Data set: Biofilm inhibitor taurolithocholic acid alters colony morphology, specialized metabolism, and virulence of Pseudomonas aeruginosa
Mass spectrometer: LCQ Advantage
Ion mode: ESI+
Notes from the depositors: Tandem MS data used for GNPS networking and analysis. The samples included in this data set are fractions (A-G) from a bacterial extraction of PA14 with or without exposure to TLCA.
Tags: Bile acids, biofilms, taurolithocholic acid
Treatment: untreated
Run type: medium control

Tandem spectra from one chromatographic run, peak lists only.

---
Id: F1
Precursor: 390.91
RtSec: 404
Mz: [112.45,148.19,148.86,166.61,180.56,258.96,260.33,277.87,278.65]
int: [5,2,100,47,3,2,26,5,69]

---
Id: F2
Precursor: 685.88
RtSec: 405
Mz: [265.76,294.27,354.62,355.53,356.96,358.19,359.39,360.43,428.78,429.73,430.77,444.90,445.77,460.41,462.51,638.82,668.23,668.93,685.88]
int: [3,4,13,6,5,8,24,14,78,100,77,7,8,3,4,6,6,5,16]

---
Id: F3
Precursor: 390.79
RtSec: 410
Mz: [112.58,148.87,166.63,260.26,278.60]
int: [5,100,55,19,81]

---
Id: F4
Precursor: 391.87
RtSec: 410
Mz: [112.55,148.29,148.89,149.90,166.02,166.69,180.76,257.68,258.85,259.60,260.38,277.89,278.65,279.69]
int: [5,4,77,2,2,24,4,2,4,9,58,6,100,2]

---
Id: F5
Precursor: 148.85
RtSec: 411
Mz: [72.74,104.68,106.90,115.40,116.51,130.65,134.47,148.85]
int: [4,1,2,2,9,3,2,100]

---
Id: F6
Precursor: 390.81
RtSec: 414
Mz: [112.47,148.86,166.02,166.65,259.41,260.32,277.56,278.62]
int: [6,100,4,56,2,24,3,100]

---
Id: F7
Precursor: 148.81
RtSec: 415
Mz: [72.63,85.73,102.68,116.62,120.12,121.92,130.72,132.95,134.31,148.87]
int: [8,2,2,10,2,3,4,3,9,100]

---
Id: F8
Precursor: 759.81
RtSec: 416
Mz: [267.86,268.82,281.03,281.83,282.94,283.80,284.64,296.80,297.85,298.55,299.49,300.45,312.37,354.75,355.75,358.43,359.53,360.55,414.67,428.80,429.78,430.74,502.63,503.73,504.74,519.76,741.48,759.83]
int: [4,5,5,7,4,4,4,7,7,100,46,24,5,4,7,19,5,5,4,28,45,11,42,72,38,5,15,4]

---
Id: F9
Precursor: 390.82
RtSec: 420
Mz: [112.55,148.88,166.60,180.49,260.33,277.83,278.65]
int: [6,100,54,2,36,3,90]

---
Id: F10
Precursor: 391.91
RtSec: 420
Mz: [112.49,148.88,162.91,166.63,258.18,259.61,260.41,277.39,278.62,279.73]
int: [8,67,3,28,3,8,58,2,100,4]

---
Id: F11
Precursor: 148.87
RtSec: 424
Mz: [72.66,89.67,99.73,102.40,104.67,116.61,120.89,129.37,130.64,131.75,134.56,138.37,148.81]
int: [1,1,2,2,2,6,1,3,6,10,3,10,100]

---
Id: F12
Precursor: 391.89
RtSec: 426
Mz: [112.06,112.69,148.86,149.88,166.64,259.13,260.33,278.64,279.54]
int: [5,3,63,3,26,4,56,100,3]
